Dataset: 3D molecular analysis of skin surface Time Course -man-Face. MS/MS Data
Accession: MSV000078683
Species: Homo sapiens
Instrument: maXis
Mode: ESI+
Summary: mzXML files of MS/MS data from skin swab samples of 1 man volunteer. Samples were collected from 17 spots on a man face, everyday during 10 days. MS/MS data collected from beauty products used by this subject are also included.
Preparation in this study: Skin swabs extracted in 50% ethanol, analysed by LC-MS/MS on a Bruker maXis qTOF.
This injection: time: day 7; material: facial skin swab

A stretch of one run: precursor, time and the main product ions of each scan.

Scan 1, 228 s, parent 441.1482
above 20% of base peak: m/z 187.0120, 281.1849, 293.2258, 299.2273, 330.8668, 419.0915, 438.4712, 438.7397, 439.2275, 439.2609

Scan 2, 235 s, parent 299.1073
above 20% of base peak: m/z 299.1104
below 20%: m/z 109.0944, 148.1147, 184.0592, 246.0638, 258.2433, 275.2650, 296.9757, 297.0169, 297.2465

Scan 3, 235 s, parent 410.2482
above 20% of base peak: m/z 181.1251, 211.0617, 237.1084, 299.1905, 309.1122, 311.1942, 325.2029, 408.2059, 408.2621, 410.2488

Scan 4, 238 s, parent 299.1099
above 20% of base peak: m/z 257.2455, 299.1111
below 20%: m/z 131.0810, 137.1309, 161.0965, 224.0779, 246.2329, 251.1165, 256.8595, 258.2556

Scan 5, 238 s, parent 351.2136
above 20% of base peak: m/z 349.1950, 351.2135
below 20%: m/z 184.1001, 193.0865, 211.1374, 241.0758, 271.1174, 301.1687, 302.8982, 315.1856

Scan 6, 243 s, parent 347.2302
above 20% of base peak: m/z 124.9894, 132.0603, 149.1268, 233.0817, 283.1573, 284.2568, 289.8782, 302.2230, 347.2300
below 20%: m/z 292.7657

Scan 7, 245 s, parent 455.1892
above 20% of base peak: m/z 455.1896
below 20%: m/z 123.0369, 288.9305, 330.0963, 337.8178, 339.9172, 348.1197, 354.2028, 439.2694, 453.2404

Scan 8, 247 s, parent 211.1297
above 20% of base peak: m/z 80.0117, 133.1010, 154.1315, 163.1503, 171.0092, 175.1503, 183.1402, 193.1587, 209.1180, 211.1307

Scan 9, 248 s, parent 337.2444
above 20% of base peak: m/z 337.2458
below 20%: m/z 126.0581, 133.0640, 217.9500, 223.0897, 234.1767, 235.1880, 279.2376, 289.1873, 294.2660

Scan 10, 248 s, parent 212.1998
above 20% of base peak: m/z 121.0994, 176.9788, 197.1482, 212.2017
below 20%: m/z 141.0886, 155.1411

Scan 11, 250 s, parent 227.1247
above 20% of base peak: m/z 227.1238
below 20%: m/z 100.9575, 101.0615, 104.0932, 137.1307, 173.2099, 191.1837, 206.9400, 215.2578, 216.9314

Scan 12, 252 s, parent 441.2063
above 20% of base peak: m/z 251.1575, 436.2478, 441.2094
below 20%: m/z 213.0678, 229.0869, 348.0971, 419.8944, 425.2418, 436.2246, 439.2422

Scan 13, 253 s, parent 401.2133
above 20% of base peak: m/z 137.0982, 157.0883, 183.0672, 231.9880, 245.1721, 251.1606, 366.8163, 381.2231, 383.2114, 401.2091

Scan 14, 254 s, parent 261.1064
above 20% of base peak: m/z 103.0583, 197.1147, 207.8849, 220.0502, 241.1098, 242.9863, 244.9230, 245.1597
below 20%: m/z 185.2361, 209.8581

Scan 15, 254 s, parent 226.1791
above 20% of base peak: m/z 125.0963, 137.1262, 153.1297, 165.9662, 185.0492, 185.1007, 205.1078, 209.0770, 209.1868, 213.1056

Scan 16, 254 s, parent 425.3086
above 20% of base peak: m/z 179.1088, 218.0882, 241.1561, 272.0916, 280.8812, 298.1953, 339.9207, 340.2290, 369.2104, 402.8840

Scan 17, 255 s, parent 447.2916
above 20% of base peak: m/z 115.9299, 215.9098, 236.0741, 337.9292, 341.2356, 408.3112, 433.1989, 438.9438, 447.2942
below 20%: m/z 132.9837

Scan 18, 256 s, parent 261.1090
above 20% of base peak: m/z 261.1100
below 20%: m/z 143.1102, 151.0778, 155.1685, 175.0383, 222.9682, 227.1153, 245.1694, 259.2911

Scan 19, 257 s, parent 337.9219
above 20% of base peak: m/z 120.0920, 234.9260, 336.1177, 337.9234
below 20%: m/z 225.2236, 229.9556, 264.2534, 294.8677, 335.2221, 336.2286

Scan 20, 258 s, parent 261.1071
above 20% of base peak: m/z 261.1096
below 20%: m/z 112.9576, 183.0378, 197.1205, 203.1004, 236.8333, 244.9107, 250.1651, 259.1757, 259.2109

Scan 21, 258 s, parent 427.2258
above 20% of base peak: m/z 227.1362, 247.1490, 257.0716, 313.2208, 332.8284, 337.9222, 384.1903, 391.1972, 402.2054, 425.2603

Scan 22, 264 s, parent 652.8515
above 20% of base peak: m/z 337.9209, 339.9182
below 20%: m/z 141.9361, 213.0793, 317.1672, 338.9193, 341.9305, 355.9499, 373.9097, 413.1796

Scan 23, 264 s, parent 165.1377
above 20% of base peak: m/z 87.0182, 95.0821, 96.0764, 107.9087, 111.1156, 138.1266, 139.1261, 153.9978, 163.0457, 165.1387

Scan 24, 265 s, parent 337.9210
above 20% of base peak: m/z 337.9226
below 20%: m/z 146.1739, 206.9388, 239.1226, 241.1467, 268.1594, 273.1561, 285.7284, 316.1047, 335.2069

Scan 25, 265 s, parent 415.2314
above 20% of base peak: m/z 107.0812, 110.0718, 113.0612, 158.0375, 171.1065, 183.0752, 227.1251, 397.2263, 413.2620, 415.2324

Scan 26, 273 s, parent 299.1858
above 20% of base peak: m/z 107.0483, 141.0507, 190.9352, 217.9352, 240.9180, 257.2537, 258.2643, 268.1235, 291.1298, 299.1871

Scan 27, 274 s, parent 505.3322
above 20% of base peak: m/z 505.3333
below 20%: m/z 97.0839, 175.0856, 209.0776, 303.1270, 409.8411, 469.2951, 469.3468, 499.8327, 503.6087

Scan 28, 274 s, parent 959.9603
above 20% of base peak: m/z 184.0651, 250.1776, 338.9857, 393.2152, 517.1199, 612.6452, 792.1824, 878.6215, 914.1348, 959.9628

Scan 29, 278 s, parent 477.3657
above 20% of base peak: m/z 131.9986, 248.1605, 250.1758, 251.1697, 263.1219, 291.2659, 450.7182, 454.4528, 474.3487, 475.2648

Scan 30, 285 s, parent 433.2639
above 20% of base peak: m/z 240.2339, 365.2778, 366.2812
below 20%: m/z 262.2093, 293.2120, 332.6974, 353.2329, 375.1964, 407.2099, 416.2669

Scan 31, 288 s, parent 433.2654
above 20% of base peak: m/z 243.1569, 245.0785, 291.1571, 335.2325, 365.2781, 366.3171
below 20%: m/z 210.1119, 239.1020, 373.1906, 430.2637

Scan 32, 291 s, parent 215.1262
above 20% of base peak: m/z 86.0536, 105.0544, 106.0514, 142.0500, 154.9501, 198.1190, 213.1374
below 20%: m/z 106.0764, 173.0791

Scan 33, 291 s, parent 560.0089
above 20% of base peak: m/z 80.0239, 217.1397, 245.0793, 246.0845, 273.1626, 288.9232, 337.1117, 337.9161, 368.8430, 401.1756

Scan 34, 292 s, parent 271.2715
above 20% of base peak: m/z 105.0540, 121.0994, 229.2165, 240.2293, 241.2272, 255.2397, 271.2725
below 20%: m/z 106.0642, 197.1035, 256.0544

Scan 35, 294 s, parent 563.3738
above 20% of base peak: m/z 563.3768
below 20%: m/z 277.1941, 305.2722, 323.2648, 335.1962, 337.9164, 405.4007, 430.7676, 514.1460, 555.6868

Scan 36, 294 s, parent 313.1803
above 20% of base peak: m/z 131.0878, 137.1286, 171.1079, 206.9418, 245.0864, 249.9132, 278.2456, 282.1635, 311.2247, 313.1824

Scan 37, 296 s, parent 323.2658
above 20% of base peak: m/z 262.2163, 323.2679
below 20%: m/z 112.0372, 191.1005, 249.1776, 263.2140, 264.2261, 265.2338, 289.1673, 321.1464

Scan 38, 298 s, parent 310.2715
above 20% of base peak: m/z 94.8958, 95.0840, 103.0602, 165.0697, 183.0912, 213.0849, 227.1597, 249.1362, 293.1674, 310.2727

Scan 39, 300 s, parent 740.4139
above 20% of base peak: m/z 740.4128
below 20%: m/z 132.1127, 347.1873, 461.1761, 471.1844, 626.9536, 671.2874, 705.3771, 737.8930, 738.8936

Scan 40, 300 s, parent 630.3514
above 20% of base peak: m/z 630.3437
below 20%: m/z 171.1224, 371.2086, 380.8222, 423.2159, 576.3013, 589.3174, 627.8610, 628.3448, 628.3997

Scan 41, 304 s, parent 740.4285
above 20% of base peak: m/z 219.0917, 243.0421, 292.8919, 310.2652, 351.1452, 371.2362, 419.7477, 514.2859, 724.4509, 737.3054

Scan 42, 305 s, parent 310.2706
above 20% of base peak: m/z 310.2707
below 20%: m/z 111.1183, 121.0665, 167.1142, 247.2394, 251.1637, 257.1095, 275.9692, 295.2295, 308.2664

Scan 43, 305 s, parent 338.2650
above 20% of base peak: m/z 338.2645
below 20%: m/z 143.1076, 189.1162, 279.1591, 302.8391, 303.3138, 311.1947, 319.2122, 336.1440, 336.6770

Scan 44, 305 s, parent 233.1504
above 20% of base peak: m/z 87.8613, 197.9062, 214.9194, 233.1526

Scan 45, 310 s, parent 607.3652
above 20% of base peak: m/z 289.8239, 308.1336, 311.2262, 353.1505, 467.2445, 535.2482, 563.6059, 568.2412, 604.6752, 607.3655

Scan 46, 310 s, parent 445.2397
above 20% of base peak: m/z 445.2385
below 20%: m/z 111.9296, 171.1395, 172.1403, 223.1104, 260.1502, 277.8271, 432.5205, 442.9124, 443.7351

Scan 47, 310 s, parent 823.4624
above 20% of base peak: m/z 823.4641
below 20%: m/z 135.0041, 175.0985, 195.0633, 273.1692, 284.2600, 321.1388, 371.1515, 666.9576, 744.7433

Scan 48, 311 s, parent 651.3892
above 20% of base peak: m/z 187.0553, 337.9161, 430.9118, 493.2417, 507.2728, 581.0801, 607.2816, 648.0192, 648.4163, 651.3857

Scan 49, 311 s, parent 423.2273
above 20% of base peak: m/z 421.2581, 421.2900, 423.2279
below 20%: m/z 214.8873, 244.8168, 262.1605, 287.1633, 403.8029, 420.2163, 421.2151

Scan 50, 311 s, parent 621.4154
above 20% of base peak: m/z 308.1143, 621.4177
below 20%: m/z 413.0744, 433.0712, 485.1507, 568.4641, 581.3488, 599.9858, 618.3376, 619.3378

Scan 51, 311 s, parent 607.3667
above 20% of base peak: m/z 199.0474, 270.9926, 381.1839, 465.2675, 494.3031, 543.7821, 571.2911, 581.3008, 588.3714, 604.3423

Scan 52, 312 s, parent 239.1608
above 20% of base peak: m/z 239.1603
below 20%: m/z 155.0715, 175.1063, 205.2243, 237.1066

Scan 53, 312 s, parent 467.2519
above 20% of base peak: m/z 136.9955, 165.1004, 215.0739, 297.1234, 339.9275, 351.0290, 359.2014, 401.1873, 431.0727, 467.2507

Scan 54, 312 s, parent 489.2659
above 20% of base peak: m/z 161.0971, 413.1631, 489.2661
below 20%: m/z 97.0680, 261.1301, 303.1680, 306.1695, 355.0528, 479.9956, 487.3072

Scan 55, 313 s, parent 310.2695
above 20% of base peak: m/z 310.2724
below 20%: m/z 77.9508, 97.9269, 106.9782, 109.1050, 156.9235, 263.2056, 271.2580, 272.2751, 291.0924

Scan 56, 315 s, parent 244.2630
above 20% of base peak: m/z 244.2643
below 20%: m/z 109.1010, 132.9677, 164.1507, 180.2052, 193.0645, 195.8705, 196.1575, 207.0249, 225.1876

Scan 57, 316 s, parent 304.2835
above 20% of base peak: m/z 304.2854
below 20%: m/z 80.9435, 123.1162, 169.0676, 192.8348, 199.9498, 256.2518, 269.2753, 286.2630

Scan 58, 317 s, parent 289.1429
above 20% of base peak: m/z 117.0533, 120.9614, 130.1619, 169.9901, 188.1021, 231.8182, 286.2804, 287.1664

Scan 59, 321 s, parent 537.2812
above 20% of base peak: m/z 311.1246, 313.1186, 329.1378, 535.2521
below 20%: m/z 145.1048, 245.0844, 303.2405, 312.1264, 348.0630, 486.2467

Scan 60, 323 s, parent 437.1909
above 20% of base peak: m/z 177.0077, 335.0973, 347.1319, 348.1413, 368.2162, 373.6517, 415.7645, 435.1735, 435.2729, 435.3395

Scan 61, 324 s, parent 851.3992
above 20% of base peak: m/z 437.1932, 438.2027, 439.2006, 675.9827, 688.8874, 709.3900
below 20%: m/z 197.0781, 268.2603, 612.2402, 710.4187

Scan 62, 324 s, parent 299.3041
above 20% of base peak: m/z 268.2634, 269.2661, 299.3028
below 20%: m/z 117.0577, 179.1327, 229.0960, 240.2425, 258.2439, 261.1498, 282.2693

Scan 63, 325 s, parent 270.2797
above 20% of base peak: m/z 100.0776, 121.0973, 211.2010, 247.1520, 247.2302, 251.1985, 252.1995, 268.1596, 268.2603, 270.2819

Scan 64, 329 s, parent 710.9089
above 20% of base peak: m/z 119.0862, 156.0670, 186.9301, 199.1690, 387.2698, 602.2352, 613.6841, 687.0499, 700.1910, 710.9043

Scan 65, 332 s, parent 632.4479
above 20% of base peak: m/z 106.0827, 195.1302, 278.1494, 366.3025, 367.2990, 407.1419, 446.8352, 593.2405, 605.3270, 630.5883

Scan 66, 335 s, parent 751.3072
above 20% of base peak: m/z 437.1937, 438.2005
below 20%: m/z 202.2276, 328.1859, 337.1025, 338.1046, 418.8510, 439.2009, 442.2776, 748.4441

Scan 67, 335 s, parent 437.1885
above 20% of base peak: m/z 128.0250, 139.0558, 277.0085, 278.9564, 338.1213, 366.1572, 433.0632, 437.1929
below 20%: m/z 327.1215, 418.3013

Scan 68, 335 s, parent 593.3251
above 20% of base peak: m/z 279.1925, 281.1280, 311.1234, 325.3328, 327.1050, 337.1019, 407.2421, 545.3989, 547.3435, 551.3226

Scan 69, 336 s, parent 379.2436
above 20% of base peak: m/z 311.1215, 312.1411, 362.7943, 377.2714, 379.2406
below 20%: m/z 176.9444, 267.2021, 335.1305, 345.2769, 377.2329

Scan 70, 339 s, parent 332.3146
above 20% of base peak: m/z 126.0151, 167.1478, 237.1334, 256.2742, 262.2413, 273.1793, 277.2115, 298.1231, 314.3134, 332.3140

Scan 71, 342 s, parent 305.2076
above 20% of base peak: m/z 123.8792, 133.0983, 213.1431, 221.0903, 231.2123, 237.1514, 294.7165, 303.1576, 303.2069, 305.2067

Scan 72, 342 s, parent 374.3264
above 20% of base peak: m/z 105.0029, 245.2342, 255.2296, 269.2489, 276.9254, 314.2495, 372.2961, 372.3380, 372.7557, 374.3248

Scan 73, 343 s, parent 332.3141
above 20% of base peak: m/z 120.9572, 122.0696, 273.1794, 287.1974, 296.3047, 314.2952, 332.3176
below 20%: m/z 110.0782, 171.1783, 264.1109

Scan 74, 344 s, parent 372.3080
above 20% of base peak: m/z 131.0424, 144.0988, 148.0038, 255.2336, 268.2153, 268.2516, 270.2695, 313.2423, 366.1842, 370.3492

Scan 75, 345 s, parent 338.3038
above 20% of base peak: m/z 119.0864, 128.0589, 197.1177, 225.1190, 293.2158, 319.2376, 320.2341, 336.2175, 338.3022
below 20%: m/z 293.7784

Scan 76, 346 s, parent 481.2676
above 20% of base peak: m/z 481.2702
below 20%: m/z 134.9927, 135.0806, 180.9996, 226.9291, 324.1026, 451.1662, 451.7371, 462.2419, 478.2989

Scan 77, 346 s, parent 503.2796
above 20% of base peak: m/z 199.1683, 207.1365, 493.7771, 503.2794
below 20%: m/z 191.0673, 345.1993, 363.0067, 438.1768, 459.2769, 501.2902

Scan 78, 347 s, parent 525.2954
above 20% of base peak: m/z 109.1051, 324.2841, 345.2030, 505.2758, 505.3116, 505.6115, 510.6048, 510.9242, 511.3651, 525.2982

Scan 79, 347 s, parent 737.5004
above 20% of base peak: m/z 737.5041
below 20%: m/z 142.9387, 495.3662, 649.6371, 702.9029, 703.5930, 710.5683, 715.7123, 716.1180, 723.0962

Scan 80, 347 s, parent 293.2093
above 20% of base peak: m/z 121.0644, 123.0810, 151.1119, 153.1297, 182.8950, 233.1445, 275.1960, 276.2036, 291.1941, 293.2113

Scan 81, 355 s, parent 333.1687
above 20% of base peak: m/z 253.2125, 254.2169, 289.1506, 290.1594, 291.1642
below 20%: m/z 176.0007, 234.0847, 269.2528, 307.1664, 331.1985

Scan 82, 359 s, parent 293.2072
above 20% of base peak: m/z 171.1022, 179.1349, 183.0991, 186.0925, 205.9203, 272.7740, 275.1948, 291.1202, 291.1890, 293.2076

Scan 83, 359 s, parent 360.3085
above 20% of base peak: m/z 130.0435, 145.0280, 189.1048, 324.2917, 342.3016, 343.3003, 358.1431, 358.3423, 358.3678, 360.3106

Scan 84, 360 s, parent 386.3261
above 20% of base peak: m/z 327.2544, 386.3231
below 20%: m/z 123.1094, 129.0741, 161.0793, 203.0715, 267.1595, 268.3025, 345.1321, 369.1446

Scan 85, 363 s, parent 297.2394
above 20% of base peak: m/z 297.2402
below 20%: m/z 95.0919, 121.0996, 130.9899, 147.8150, 177.1353, 239.2285, 257.2484, 281.2384, 288.7478

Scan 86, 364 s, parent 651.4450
above 20% of base peak: m/z 297.2407, 298.2402, 377.1991, 399.1759
below 20%: m/z 88.9882, 225.1519, 331.2146, 648.3953, 649.3383, 649.8875

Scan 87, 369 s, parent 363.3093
above 20% of base peak: m/z 117.0943, 128.1511, 133.0857, 177.1171, 195.1224, 196.1379, 319.2911, 326.2992, 361.2377, 363.3058

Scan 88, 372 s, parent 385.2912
above 20% of base peak: m/z 341.1732, 361.2230, 385.2921
below 20%: m/z 341.1437, 344.1501, 347.2956, 351.3018, 351.9848, 369.3175, 370.2437

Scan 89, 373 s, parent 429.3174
above 20% of base peak: m/z 429.3148
below 20%: m/z 113.9708, 211.9346, 250.9491, 326.2737, 371.1016, 380.2285, 390.7085, 427.2942, 427.3865

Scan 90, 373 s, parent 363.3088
above 20% of base peak: m/z 133.0850, 213.2216, 220.1119, 235.1940, 280.2008, 295.2362, 305.2231, 331.6850, 336.8924, 363.3056

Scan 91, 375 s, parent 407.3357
above 20% of base peak: m/z 177.1218, 178.9756, 218.0794, 239.1485, 258.2502, 339.1587, 369.1620, 404.7277, 405.2569, 407.3372

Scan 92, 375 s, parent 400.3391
above 20% of base peak: m/z 400.3409
below 20%: m/z 186.7915, 196.0459, 296.2913, 319.2815, 320.2692, 339.1691, 341.2685, 354.2512, 390.8230

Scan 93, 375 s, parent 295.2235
above 20% of base peak: m/z 147.1139, 161.1024, 163.1195, 293.2114, 295.2260
below 20%: m/z 180.1437, 185.1277, 188.1513, 256.2137, 293.1405

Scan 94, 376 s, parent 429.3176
above 20% of base peak: m/z 429.3195
below 20%: m/z 239.1514, 283.1675, 286.1696, 319.2090, 345.1996, 350.1204, 365.1303, 380.3300, 410.3007

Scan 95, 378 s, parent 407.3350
above 20% of base peak: m/z 89.0613, 133.0962, 175.1066, 177.1139, 222.1454, 257.2469, 339.1612, 340.1765, 369.1568, 407.3387

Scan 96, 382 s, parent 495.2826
above 20% of base peak: m/z 495.2851
below 20%: m/z 122.0957, 158.9671, 228.1998, 429.2318, 466.1693, 470.9428, 474.9639, 484.8130, 492.9587

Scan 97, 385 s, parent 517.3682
above 20% of base peak: m/z 514.9622, 515.3058, 517.3668
below 20%: m/z 226.9564, 227.2005, 245.1493, 341.1736, 505.6122, 514.6015, 515.8268

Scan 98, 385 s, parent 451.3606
above 20% of base peak: m/z 84.0220, 177.1096, 195.1332, 197.0787, 204.9997, 283.1751, 303.2832, 371.1562, 387.8037, 451.3657

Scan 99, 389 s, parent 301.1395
above 20% of base peak: m/z 144.0569, 171.1340, 204.1426, 211.2103, 245.0756, 282.8761, 283.0325, 285.2464, 299.1928, 301.1385

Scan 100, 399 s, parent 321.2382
above 20% of base peak: m/z 319.2246, 321.2397
below 20%: m/z 169.0522, 190.1358, 191.0233, 241.1901, 279.2324, 281.1113, 281.2148, 319.1837

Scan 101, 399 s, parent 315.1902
above 20% of base peak: m/z 149.0637, 224.2208, 263.2381, 271.1501, 281.2549, 285.1065, 313.2122, 315.1910
below 20%: m/z 203.8412, 206.9332

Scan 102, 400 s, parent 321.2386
above 20% of base peak: m/z 319.2260, 321.2376
below 20%: m/z 119.0861, 149.1340, 153.8470, 192.0560, 219.1532, 279.2221, 305.2717, 319.1729

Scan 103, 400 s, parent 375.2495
above 20% of base peak: m/z 375.2472
below 20%: m/z 134.1014, 260.1629, 261.1719, 291.1942, 319.2119, 319.2404, 334.1580, 366.8616, 373.2799

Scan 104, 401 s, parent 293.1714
above 20% of base peak: m/z 293.1737
below 20%: m/z 124.0365, 150.0468, 157.8048, 171.9131, 181.0499, 195.7672, 234.1664, 291.1225, 291.1603

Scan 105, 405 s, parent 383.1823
above 20% of base peak: m/z 383.1834
below 20%: m/z 97.0387, 116.9801, 142.9267, 271.0188, 271.1624, 309.7603, 380.2432, 380.7473, 381.2493

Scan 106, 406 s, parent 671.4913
above 20% of base peak: m/z 177.1100, 257.2412, 309.1976, 363.2115, 538.3151, 601.3472, 605.4227, 606.4285, 641.3441, 671.4848

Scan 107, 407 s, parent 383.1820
above 20% of base peak: m/z 383.1837
below 20%: m/z 222.1393, 226.1800, 289.1567, 289.1905, 311.3561, 338.3882, 346.8651, 350.9770, 380.7464

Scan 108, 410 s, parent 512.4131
above 20% of base peak: m/z 301.2720, 340.1993, 348.7321, 407.3342, 475.3241, 495.3908, 496.4000, 510.3163, 510.7949, 512.4135

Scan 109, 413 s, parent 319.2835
above 20% of base peak: m/z 133.0869, 139.8595, 151.0977, 213.2275, 221.1201, 279.2256, 287.1094, 299.2579, 300.2573, 317.2008

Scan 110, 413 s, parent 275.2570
above 20% of base peak: m/z 107.0647, 113.1310, 169.1996, 171.1390, 258.1957, 273.2251

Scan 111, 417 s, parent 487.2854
above 20% of base peak: m/z 487.2845
below 20%: m/z 113.0314, 217.1454, 244.1694, 255.2306, 277.1606, 351.2408, 427.2098, 484.7735, 485.2888

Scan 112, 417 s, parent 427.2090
above 20% of base peak: m/z 427.2093
below 20%: m/z 142.9377, 229.8977, 257.1508, 265.8275, 335.0609, 347.2516, 372.4561, 374.3175, 425.2820

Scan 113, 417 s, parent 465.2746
above 20% of base peak: m/z 465.2737
below 20%: m/z 140.0666, 142.9361, 150.1443, 255.2298, 257.2530, 351.2497, 425.2864, 427.2132, 437.4600

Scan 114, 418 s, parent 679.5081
above 20% of base peak: m/z 351.2511, 352.2526, 677.3181
below 20%: m/z 121.9968, 353.2564, 354.1721, 385.2045, 427.2079, 509.3187, 677.3536

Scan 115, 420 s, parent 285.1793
above 20% of base peak: m/z 285.1798
below 20%: m/z 153.1766, 206.2067, 224.2113, 254.2297, 268.2281, 270.9962, 283.1407

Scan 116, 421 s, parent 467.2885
above 20% of base peak: m/z 427.2093, 467.2870
below 20%: m/z 255.1730, 255.2316, 351.7010, 385.9202, 401.2637, 428.1032, 428.1938, 465.7606

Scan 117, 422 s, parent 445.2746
above 20% of base peak: m/z 442.3770, 443.3401, 443.7702, 445.2756
below 20%: m/z 135.0066, 149.1293, 255.2302, 443.2662, 443.2798, 443.3978

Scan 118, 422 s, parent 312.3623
above 20% of base peak: m/z 312.3640
below 20%: m/z 111.1163, 135.1199, 153.1667, 158.0176, 237.2284, 253.9917, 274.8002, 293.9487, 310.1495
